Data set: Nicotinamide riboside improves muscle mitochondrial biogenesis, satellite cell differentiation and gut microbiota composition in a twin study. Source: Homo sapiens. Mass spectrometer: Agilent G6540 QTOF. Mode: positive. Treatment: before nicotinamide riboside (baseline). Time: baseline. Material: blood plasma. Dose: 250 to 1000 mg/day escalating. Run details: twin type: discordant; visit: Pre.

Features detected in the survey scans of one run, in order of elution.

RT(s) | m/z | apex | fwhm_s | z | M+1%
26 | 529.425 | 1.4e3 | 3 | - | -
26 | 588.439 | 1.2e3 | 4 | - | -
26 | 385.346 | 1.6e3 | 4 | - | -
27 | 620.344 | 2.1e3 | 3 | - | -
27 | 608.483 | 1.8e3 | 2 | - | -
27 | 611.495 | 1.6e3 | 2 | - | -
27 | 607.460 | 1.5e3 | 4 | - | -
27 | 451.379 | 1.5e3 | 2 | - | -
27 | 601.475 | 1.1e3 | 6 | - | -
27 | 337.325 | 1.1e3 | 6 | - | -
27 | 301.212 | 1.0e3 | 7 | - | -
28 | 497.423 | 2.0e3 | 5 | - | -
28 | 223.170 | 2.0e3 | 2 | - | -
28 | 417.336 | 1.9e3 | 4 | - | -
28 | 293.212 | 1.8e3 | 4 | - | -
28 | 465.357 | 1.7e3 | 2 | - | -
28 | 600.319 | 1.7e3 | 3 | - | -
28 | 230.176 | 1.6e3 | 3 | - | -
28 | 628.502 | 1.3e3 | 7 | - | -
28 | 213.148 | 1.1e3 | 7 | - | -
28 | 150.127 | 1.1e3 | 12 | - | -
28 | 489.353 | 1.1e3 | 7 | - | -
29 | 325.205 | 2.0e3 | 3 | - | -
29 | 199.132 | 1.3e3 | 8 | - | -
29 | 441.336 | 1.2e3 | 4 | - | -
29 | 615.496 | 1.2e3 | 5 | - | -
29 | 644.492 | 1.7e3 | 5 | - | -
29 | 205.098 | 1.4e3 | 6 | - | -
29 | 351.215 | 1.4e3 | 6 | - | -
30 | 378.211 | 2.1e3 | 3 | - | -
30 | 311.222 | 1.7e3 | 4 | - | -
30 | 227.170 | 1.7e3 | 5 | - | -
30 | 376.198 | 1.7e3 | 2 | - | -
30 | 226.158 | 1.5e3 | 4 | - | -
30 | 810.412 | 1.5e3 | 4 | - | -
30 | 563.213 | 1.1e3 | 2 | - | -
30 | 462.321 | 1.1e3 | 5 | - | -
30 | 808.398 | 9.0e2 | 5 | - | -
31 | 591.317 | 2.1e3 | 4 | - | -
31 | 251.183 | 1.8e3 | 4 | - | -
